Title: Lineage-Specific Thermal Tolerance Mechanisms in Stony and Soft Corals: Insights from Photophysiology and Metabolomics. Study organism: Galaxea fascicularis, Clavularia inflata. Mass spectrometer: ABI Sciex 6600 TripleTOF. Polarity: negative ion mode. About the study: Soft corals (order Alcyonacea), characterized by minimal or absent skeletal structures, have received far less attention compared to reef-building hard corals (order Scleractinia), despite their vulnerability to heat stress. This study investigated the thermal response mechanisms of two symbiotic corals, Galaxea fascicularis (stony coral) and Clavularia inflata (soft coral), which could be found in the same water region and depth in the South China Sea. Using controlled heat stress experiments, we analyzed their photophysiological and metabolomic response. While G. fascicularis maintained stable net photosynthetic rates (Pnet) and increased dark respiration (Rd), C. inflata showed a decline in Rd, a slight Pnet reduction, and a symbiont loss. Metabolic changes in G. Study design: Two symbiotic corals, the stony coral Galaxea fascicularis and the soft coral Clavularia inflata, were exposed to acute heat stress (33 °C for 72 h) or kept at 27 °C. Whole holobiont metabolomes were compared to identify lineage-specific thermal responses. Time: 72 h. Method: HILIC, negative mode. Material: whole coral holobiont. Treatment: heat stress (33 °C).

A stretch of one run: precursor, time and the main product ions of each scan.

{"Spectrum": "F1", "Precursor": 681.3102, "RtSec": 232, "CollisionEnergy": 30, "msms": [[355.027, 62], [599.314, 87], [621.268, 30], [621.295, 100]]}

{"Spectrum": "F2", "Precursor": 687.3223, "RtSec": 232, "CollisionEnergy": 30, "msms": [[106.979, 17], [415.136, 100]]}

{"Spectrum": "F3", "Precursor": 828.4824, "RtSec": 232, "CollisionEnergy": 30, "msms": [[828.443, 17], [828.488, 100]]}

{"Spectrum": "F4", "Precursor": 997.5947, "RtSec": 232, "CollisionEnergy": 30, "msms": [[541.176, 16], [559.195, 11], [769.351, 3], [769.387, 33], [787.372, 3], [787.397, 3], [787.419, 10], [997.600, 100]]}

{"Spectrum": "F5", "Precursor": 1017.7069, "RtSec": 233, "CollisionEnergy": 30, "msms": [[997.586, 25], [1017.713, 100]]}

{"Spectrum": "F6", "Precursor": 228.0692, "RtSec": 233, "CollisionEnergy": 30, "msms": [[59.016, 39], [60.993, 19], [79.958, 100], [81.956, 6], [106.981, 32], [113.997, 5], [151.024, 13], [154.039, 24], [166.056, 11]]}

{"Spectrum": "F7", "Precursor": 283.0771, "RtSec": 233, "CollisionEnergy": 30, "msms": [[59.014, 10], [61.989, 100]]}

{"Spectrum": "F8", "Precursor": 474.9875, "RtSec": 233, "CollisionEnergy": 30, "msms": [[217.004, 47], [316.997, 100], [332.970, 22]]}

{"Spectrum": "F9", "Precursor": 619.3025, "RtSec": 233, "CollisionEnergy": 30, "msms": [[575.301, 100], [619.308, 33]]}

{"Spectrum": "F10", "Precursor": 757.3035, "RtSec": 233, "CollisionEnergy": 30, "msms": [[431.015, 47], [431.034, 47], [697.289, 100], [697.309, 80]]}

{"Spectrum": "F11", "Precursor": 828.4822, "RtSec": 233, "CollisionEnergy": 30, "msms": [[798.505, 2], [828.487, 100]]}

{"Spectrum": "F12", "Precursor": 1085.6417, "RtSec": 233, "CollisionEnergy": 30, "msms": [[1025.575, 12], [1025.626, 100]]}

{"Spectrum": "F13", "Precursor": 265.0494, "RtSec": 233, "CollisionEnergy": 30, "msms": [[96.961, 100], [138.935, 5]]}

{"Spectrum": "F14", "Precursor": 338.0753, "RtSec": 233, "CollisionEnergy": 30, "msms": [[59.012, 22], [80.967, 30], [248.977, 100]]}

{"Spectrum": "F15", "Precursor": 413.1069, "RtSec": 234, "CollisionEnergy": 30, "msms": [[59.014, 33], [61.988, 100], [152.040, 52]]}

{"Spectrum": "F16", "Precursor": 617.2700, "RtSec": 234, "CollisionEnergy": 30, "msms": [[597.288, 76], [617.265, 100]]}

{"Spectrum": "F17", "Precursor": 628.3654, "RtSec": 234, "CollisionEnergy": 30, "msms": [[300.163, 1], [598.348, 17], [610.356, 5], [626.361, 3], [628.369, 100]]}

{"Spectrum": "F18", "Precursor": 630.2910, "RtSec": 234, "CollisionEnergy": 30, "msms": [[570.257, 100], [570.275, 52], [600.358, 56]]}

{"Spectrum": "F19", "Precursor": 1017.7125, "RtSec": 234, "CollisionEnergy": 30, "msms": [[788.882, 5], [1017.708, 100]]}

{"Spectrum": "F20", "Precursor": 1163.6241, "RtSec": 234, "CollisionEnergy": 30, "msms": [[1163.581, 29], [1163.594, 4], [1163.631, 100]]}

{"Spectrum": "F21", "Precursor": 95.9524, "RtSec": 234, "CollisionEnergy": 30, "msms": [[79.959, 100], [95.953, 27]]}

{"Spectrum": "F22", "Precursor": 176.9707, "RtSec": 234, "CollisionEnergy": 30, "msms": [[59.014, 63], [73.029, 100], [114.966, 50]]}

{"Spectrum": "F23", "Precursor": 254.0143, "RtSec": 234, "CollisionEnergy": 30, "msms": [[61.989, 100]]}

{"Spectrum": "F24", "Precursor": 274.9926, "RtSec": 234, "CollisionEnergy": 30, "msms": [[59.016, 27], [98.993, 9], [115.027, 10], [141.012, 5], [159.015, 29], [172.972, 18], [174.996, 6], [238.975, 100], [256.973, 11]]}

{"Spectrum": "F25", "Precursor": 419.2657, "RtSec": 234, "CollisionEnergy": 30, "msms": [[59.014, 24], [140.019, 27], [242.969, 12], [261.007, 100], [358.965, 88]]}

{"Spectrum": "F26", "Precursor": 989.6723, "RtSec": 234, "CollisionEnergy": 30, "msms": [[989.478, 1], [989.682, 100], [989.741, 4]]}

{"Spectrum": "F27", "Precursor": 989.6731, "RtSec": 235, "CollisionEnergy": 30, "msms": [[971.662, 1], [986.508, 1], [989.678, 100]]}

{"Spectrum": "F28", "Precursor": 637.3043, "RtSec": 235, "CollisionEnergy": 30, "msms": [[61.989, 1], [355.050, 3], [593.249, 6], [593.275, 6], [593.317, 3], [619.765, 1], [637.298, 100]]}

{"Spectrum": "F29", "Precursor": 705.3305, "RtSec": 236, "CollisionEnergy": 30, "msms": [[101.024, 6], [171.064, 4], [289.181, 27], [307.191, 86], [307.203, 11], [397.137, 82], [415.134, 100], [415.155, 13], [620.355, 24]]}

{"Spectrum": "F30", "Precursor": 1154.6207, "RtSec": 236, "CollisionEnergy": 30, "msms": [[1154.606, 100]]}

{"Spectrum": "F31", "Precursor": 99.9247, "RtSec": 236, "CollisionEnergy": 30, "msms": [[42.001, 100]]}

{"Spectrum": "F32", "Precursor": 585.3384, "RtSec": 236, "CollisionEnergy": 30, "msms": [[498.213, 7], [585.336, 100]]}

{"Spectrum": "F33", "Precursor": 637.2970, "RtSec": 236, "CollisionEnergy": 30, "msms": [[533.058, 6], [593.268, 19], [637.297, 100]]}

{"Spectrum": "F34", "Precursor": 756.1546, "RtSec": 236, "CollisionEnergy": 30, "msms": [[146.965, 14], [578.140, 28], [581.151, 28], [611.123, 64], [669.119, 100], [669.150, 7]]}

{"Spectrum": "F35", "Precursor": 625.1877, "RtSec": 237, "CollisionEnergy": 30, "msms": [[625.362, 100]]}

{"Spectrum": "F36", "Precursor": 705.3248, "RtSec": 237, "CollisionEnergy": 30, "msms": [[289.184, 29], [307.194, 100], [397.134, 13], [415.147, 62]]}

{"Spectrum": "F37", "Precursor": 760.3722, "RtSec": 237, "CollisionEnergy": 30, "msms": [[760.393, 100]]}

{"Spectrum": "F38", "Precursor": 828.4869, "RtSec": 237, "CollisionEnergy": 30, "msms": [[798.497, 5], [828.481, 100]]}

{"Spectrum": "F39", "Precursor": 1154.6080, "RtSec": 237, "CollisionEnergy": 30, "msms": [[1150.977, 11], [1154.620, 100]]}

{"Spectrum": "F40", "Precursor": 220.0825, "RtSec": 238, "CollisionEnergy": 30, "msms": [[59.018, 100]]}

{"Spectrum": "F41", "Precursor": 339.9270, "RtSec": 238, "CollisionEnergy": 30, "msms": [[248.978, 100]]}

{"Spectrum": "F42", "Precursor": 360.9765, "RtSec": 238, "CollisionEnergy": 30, "msms": [[59.014, 42], [156.981, 7], [159.035, 7], [173.013, 22], [203.019, 44], [217.002, 100], [218.007, 13]]}

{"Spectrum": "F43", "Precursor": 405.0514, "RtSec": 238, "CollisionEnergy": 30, "msms": [[59.017, 22], [112.983, 89], [318.969, 100]]}

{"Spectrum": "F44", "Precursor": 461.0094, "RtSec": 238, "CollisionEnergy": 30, "msms": [[59.014, 18], [303.035, 100], [318.989, 82], [319.009, 41]]}

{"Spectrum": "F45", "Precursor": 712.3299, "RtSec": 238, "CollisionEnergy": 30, "msms": [[712.324, 100], [712.417, 39], [712.449, 30]]}

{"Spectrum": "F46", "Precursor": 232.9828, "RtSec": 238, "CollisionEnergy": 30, "msms": [[59.016, 8], [114.968, 43], [136.939, 59], [154.958, 100]]}

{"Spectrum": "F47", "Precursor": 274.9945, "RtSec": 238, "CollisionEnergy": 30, "msms": [[59.015, 50], [98.995, 64], [117.003, 77], [158.960, 65], [159.012, 49], [170.942, 68], [214.965, 95], [220.960, 38], [238.975, 100], [256.986, 83]]}

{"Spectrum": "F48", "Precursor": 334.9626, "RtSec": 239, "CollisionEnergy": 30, "msms": [[274.948, 96], [298.958, 100]]}

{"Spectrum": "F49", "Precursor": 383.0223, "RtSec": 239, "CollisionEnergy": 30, "msms": [[59.014, 61], [159.014, 100]]}

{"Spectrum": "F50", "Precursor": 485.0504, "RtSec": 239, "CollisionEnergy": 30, "msms": [[59.012, 27], [201.022, 100]]}

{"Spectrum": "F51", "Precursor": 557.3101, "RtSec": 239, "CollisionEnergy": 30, "msms": [[241.007, 15], [513.306, 9], [557.308, 100]]}

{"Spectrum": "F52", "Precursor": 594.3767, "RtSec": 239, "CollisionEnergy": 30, "msms": [[466.354, 100]]}

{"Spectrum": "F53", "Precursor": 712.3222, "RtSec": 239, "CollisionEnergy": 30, "msms": [[712.293, 7], [712.324, 100], [712.392, 5], [712.459, 14]]}

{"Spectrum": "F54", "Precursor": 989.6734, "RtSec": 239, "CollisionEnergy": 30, "msms": [[945.480, 31], [989.669, 100]]}

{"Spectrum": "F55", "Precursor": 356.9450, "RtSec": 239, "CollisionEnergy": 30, "msms": [[59.014, 35], [121.030, 31], [130.085, 16], [181.066, 12], [230.949, 31], [256.937, 15], [256.979, 100], [274.985, 23], [294.904, 31], [313.229, 32]]}

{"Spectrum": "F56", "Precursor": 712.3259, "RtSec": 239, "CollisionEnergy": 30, "msms": [[652.277, 1], [668.312, 2], [712.329, 100]]}

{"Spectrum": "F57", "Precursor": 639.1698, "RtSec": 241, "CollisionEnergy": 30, "msms": [[491.164, 5], [492.178, 100], [493.183, 12], [519.166, 21], [523.199, 7], [535.164, 18], [551.194, 24], [579.154, 21], [580.156, 30], [581.175, 5]]}

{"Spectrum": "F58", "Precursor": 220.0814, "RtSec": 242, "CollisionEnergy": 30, "msms": [[59.015, 100]]}

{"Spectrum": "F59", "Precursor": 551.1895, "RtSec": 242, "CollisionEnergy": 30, "msms": [[61.990, 100]]}

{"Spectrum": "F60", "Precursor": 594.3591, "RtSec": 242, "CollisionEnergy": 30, "msms": [[313.189, 6], [336.154, 6], [369.244, 14], [393.261, 8], [411.265, 8], [411.285, 10], [426.267, 28], [550.382, 5], [576.360, 6], [594.358, 100]]}

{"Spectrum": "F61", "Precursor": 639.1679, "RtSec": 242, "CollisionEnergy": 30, "msms": [[492.178, 100], [493.189, 23], [519.161, 16], [519.178, 15], [523.192, 17], [551.180, 15], [551.201, 32], [579.148, 15], [580.166, 20], [635.069, 10]]}

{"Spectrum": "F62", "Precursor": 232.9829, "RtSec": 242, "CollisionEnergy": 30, "msms": [[172.965, 100]]}

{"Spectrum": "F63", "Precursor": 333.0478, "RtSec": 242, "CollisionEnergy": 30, "msms": [[96.959, 23], [113.024, 5], [150.965, 8], [240.998, 32], [272.960, 2], [333.050, 100]]}

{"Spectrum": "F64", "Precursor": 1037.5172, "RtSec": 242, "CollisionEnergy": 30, "msms": [[1037.485, 13], [1037.525, 100], [1037.619, 20]]}

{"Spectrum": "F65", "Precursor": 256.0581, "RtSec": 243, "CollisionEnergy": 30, "msms": [[59.013, 100]]}

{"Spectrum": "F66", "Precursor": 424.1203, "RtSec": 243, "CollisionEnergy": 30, "msms": [[59.014, 12], [146.078, 49], [178.921, 33], [275.104, 94], [275.121, 54], [277.120, 27], [309.090, 100], [309.107, 57]]}

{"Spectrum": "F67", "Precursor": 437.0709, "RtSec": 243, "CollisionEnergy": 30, "msms": [[59.015, 100]]}

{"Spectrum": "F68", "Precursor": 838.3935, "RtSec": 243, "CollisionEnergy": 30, "msms": [[751.549, 13], [794.377, 100]]}

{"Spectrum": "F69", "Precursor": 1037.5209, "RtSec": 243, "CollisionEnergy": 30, "msms": [[1037.492, 56], [1037.527, 100], [1037.557, 72], [1037.586, 62], [1037.657, 31]]}

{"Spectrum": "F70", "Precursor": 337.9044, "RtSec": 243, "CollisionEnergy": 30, "msms": [[116.931, 37], [248.977, 100]]}

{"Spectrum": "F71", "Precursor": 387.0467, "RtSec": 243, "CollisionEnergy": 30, "msms": [[59.014, 12], [61.989, 100], [204.992, 11]]}

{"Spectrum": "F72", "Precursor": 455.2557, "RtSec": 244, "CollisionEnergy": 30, "msms": [[114.053, 100], [366.204, 90]]}

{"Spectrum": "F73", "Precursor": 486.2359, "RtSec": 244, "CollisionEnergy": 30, "msms": [[265.146, 100]]}

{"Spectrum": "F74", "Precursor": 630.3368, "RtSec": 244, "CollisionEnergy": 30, "msms": [[141.021, 8], [426.252, 36], [440.289, 11], [594.348, 71], [594.368, 100]]}

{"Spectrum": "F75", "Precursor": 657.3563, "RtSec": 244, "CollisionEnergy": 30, "msms": [[61.988, 100], [594.354, 49], [594.380, 15], [594.407, 12]]}

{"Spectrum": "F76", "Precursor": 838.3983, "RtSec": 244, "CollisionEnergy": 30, "msms": [[794.364, 13], [794.395, 3], [838.401, 100]]}

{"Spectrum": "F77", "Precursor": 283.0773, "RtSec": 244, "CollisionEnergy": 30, "msms": [[61.989, 100]]}

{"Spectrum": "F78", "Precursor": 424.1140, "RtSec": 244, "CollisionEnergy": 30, "msms": [[61.989, 25], [102.001, 10], [128.016, 20], [146.080, 15], [275.103, 100], [309.083, 11], [309.100, 39]]}

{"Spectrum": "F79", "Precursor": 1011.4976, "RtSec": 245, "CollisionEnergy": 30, "msms": [[59.014, 1], [1011.511, 100]]}

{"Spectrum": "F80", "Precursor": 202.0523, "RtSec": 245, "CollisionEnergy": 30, "msms": [[59.014, 100], [60.017, 8]]}

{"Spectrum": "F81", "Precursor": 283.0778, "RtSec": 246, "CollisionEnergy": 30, "msms": [[61.989, 100]]}

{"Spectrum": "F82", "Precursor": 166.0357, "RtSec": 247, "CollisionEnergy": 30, "msms": [[41.998, 17], [45.993, 48], [79.957, 79], [166.034, 100]]}

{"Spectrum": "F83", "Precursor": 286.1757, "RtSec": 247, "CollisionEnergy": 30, "msms": [[59.015, 100], [61.989, 19]]}

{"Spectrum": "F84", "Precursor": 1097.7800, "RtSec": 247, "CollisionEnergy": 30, "msms": [[1097.800, 100], [1097.869, 2], [1097.945, 1]]}

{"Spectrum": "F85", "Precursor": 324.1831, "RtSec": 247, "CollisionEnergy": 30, "msms": [[61.992, 5], [114.057, 7], [166.042, 24], [209.133, 100], [241.921, 29]]}

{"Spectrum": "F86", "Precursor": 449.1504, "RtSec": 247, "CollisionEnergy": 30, "msms": [[59.009, 14], [59.016, 7], [142.048, 32], [145.034, 22], [228.067, 27], [247.057, 56], [322.969, 48], [348.101, 100]]}

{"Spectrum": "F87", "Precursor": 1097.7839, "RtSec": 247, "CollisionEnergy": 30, "msms": [[1037.371, 2], [1097.788, 100]]}

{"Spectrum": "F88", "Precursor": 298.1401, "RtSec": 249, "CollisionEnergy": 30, "msms": [[61.988, 17], [130.088, 82], [141.066, 100], [167.040, 16]]}

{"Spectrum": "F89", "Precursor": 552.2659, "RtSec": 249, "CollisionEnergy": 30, "msms": [[313.152, 10], [460.224, 17], [478.211, 41], [478.239, 18], [478.257, 12], [490.241, 72], [508.217, 49], [508.236, 100], [508.256, 94]]}

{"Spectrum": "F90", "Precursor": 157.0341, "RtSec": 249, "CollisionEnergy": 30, "msms": [[59.013, 100]]}

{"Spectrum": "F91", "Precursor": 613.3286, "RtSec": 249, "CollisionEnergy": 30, "msms": [[301.150, 100], [569.278, 46]]}

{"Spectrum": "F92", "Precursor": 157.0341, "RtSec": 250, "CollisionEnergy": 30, "msms": [[59.016, 100]]}

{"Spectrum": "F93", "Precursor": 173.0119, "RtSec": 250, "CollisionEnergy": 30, "msms": [[41.003, 12], [136.937, 100]]}

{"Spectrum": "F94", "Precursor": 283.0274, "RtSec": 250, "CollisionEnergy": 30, "msms": [[61.988, 100]]}

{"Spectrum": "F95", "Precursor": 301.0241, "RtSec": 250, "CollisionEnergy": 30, "msms": [[59.014, 52], [159.012, 100], [198.980, 14], [201.025, 50], [241.008, 26], [248.971, 5]]}

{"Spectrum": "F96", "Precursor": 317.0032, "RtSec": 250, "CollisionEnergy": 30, "msms": [[59.015, 21], [159.016, 100], [216.950, 12], [217.001, 15], [256.976, 61]]}

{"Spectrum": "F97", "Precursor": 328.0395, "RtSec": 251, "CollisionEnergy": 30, "msms": [[61.989, 26], [134.029, 5], [134.049, 100]]}

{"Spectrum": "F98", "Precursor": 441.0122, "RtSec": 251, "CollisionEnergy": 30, "msms": [[59.016, 8], [201.023, 53], [216.989, 44], [217.007, 100], [217.013, 56]]}

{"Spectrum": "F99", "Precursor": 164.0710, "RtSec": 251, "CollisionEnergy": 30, "msms": [[103.055, 100]]}

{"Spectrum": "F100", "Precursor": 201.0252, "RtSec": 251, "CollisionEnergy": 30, "msms": [[59.014, 100]]}

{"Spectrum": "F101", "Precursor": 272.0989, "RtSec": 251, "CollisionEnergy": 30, "msms": [[130.090, 100]]}

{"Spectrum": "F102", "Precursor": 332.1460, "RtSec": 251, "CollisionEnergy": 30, "msms": [[110.027, 39], [130.091, 85], [153.034, 100]]}

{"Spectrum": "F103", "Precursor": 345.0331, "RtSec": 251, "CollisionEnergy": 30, "msms": [[59.014, 100], [201.026, 89], [202.025, 70], [203.022, 51]]}

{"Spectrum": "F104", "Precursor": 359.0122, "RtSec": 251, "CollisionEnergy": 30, "msms": [[59.015, 29], [173.014, 28], [201.025, 25], [217.001, 100]]}

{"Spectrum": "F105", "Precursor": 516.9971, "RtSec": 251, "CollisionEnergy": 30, "msms": [[216.998, 70], [374.991, 100]]}

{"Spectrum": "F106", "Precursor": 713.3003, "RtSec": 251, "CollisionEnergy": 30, "msms": [[171.005, 11], [227.037, 5], [485.258, 3], [485.272, 6], [485.285, 2], [559.300, 8], [713.306, 100]]}

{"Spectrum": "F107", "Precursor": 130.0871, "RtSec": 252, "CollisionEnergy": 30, "msms": [[57.977, 100]]}

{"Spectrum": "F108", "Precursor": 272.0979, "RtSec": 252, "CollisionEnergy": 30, "msms": [[130.086, 100], [130.097, 15]]}

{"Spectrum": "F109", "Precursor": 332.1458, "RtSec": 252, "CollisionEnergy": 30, "msms": [[41.996, 85], [110.022, 77], [130.090, 100], [135.018, 42], [153.023, 36], [170.087, 57]]}

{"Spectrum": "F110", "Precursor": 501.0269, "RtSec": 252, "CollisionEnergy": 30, "msms": [[201.023, 17], [217.004, 100], [359.005, 92]]}

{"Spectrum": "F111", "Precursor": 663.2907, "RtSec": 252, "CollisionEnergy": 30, "msms": [[152.995, 4], [171.013, 19], [435.230, 11], [435.252, 19], [663.299, 100]]}

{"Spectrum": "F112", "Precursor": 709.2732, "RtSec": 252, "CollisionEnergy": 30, "msms": [[152.997, 9], [171.002, 1], [481.224, 25], [481.256, 5], [709.278, 100]]}

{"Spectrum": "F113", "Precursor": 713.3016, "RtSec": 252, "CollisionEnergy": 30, "msms": [[78.958, 9], [152.991, 18], [153.000, 9], [171.007, 100], [485.270, 76], [621.243, 25]]}

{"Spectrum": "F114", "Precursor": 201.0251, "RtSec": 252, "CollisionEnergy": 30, "msms": [[59.014, 100]]}

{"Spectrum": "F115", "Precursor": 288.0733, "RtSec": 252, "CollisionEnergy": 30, "msms": [[59.013, 7], [130.088, 100], [142.965, 27], [226.042, 30]]}

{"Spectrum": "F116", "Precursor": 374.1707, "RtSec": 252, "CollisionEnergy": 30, "msms": [[59.016, 26], [61.988, 18], [114.046, 18], [114.059, 45], [119.045, 18], [130.086, 6], [153.064, 100], [259.100, 72]]}

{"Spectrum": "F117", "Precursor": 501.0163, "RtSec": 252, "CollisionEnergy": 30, "msms": [[130.086, 19], [201.024, 50], [217.002, 100], [358.978, 31], [359.017, 70], [412.941, 33]]}

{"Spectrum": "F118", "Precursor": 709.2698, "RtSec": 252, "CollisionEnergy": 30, "msms": [[152.994, 5], [171.005, 22], [481.220, 40], [709.269, 100]]}
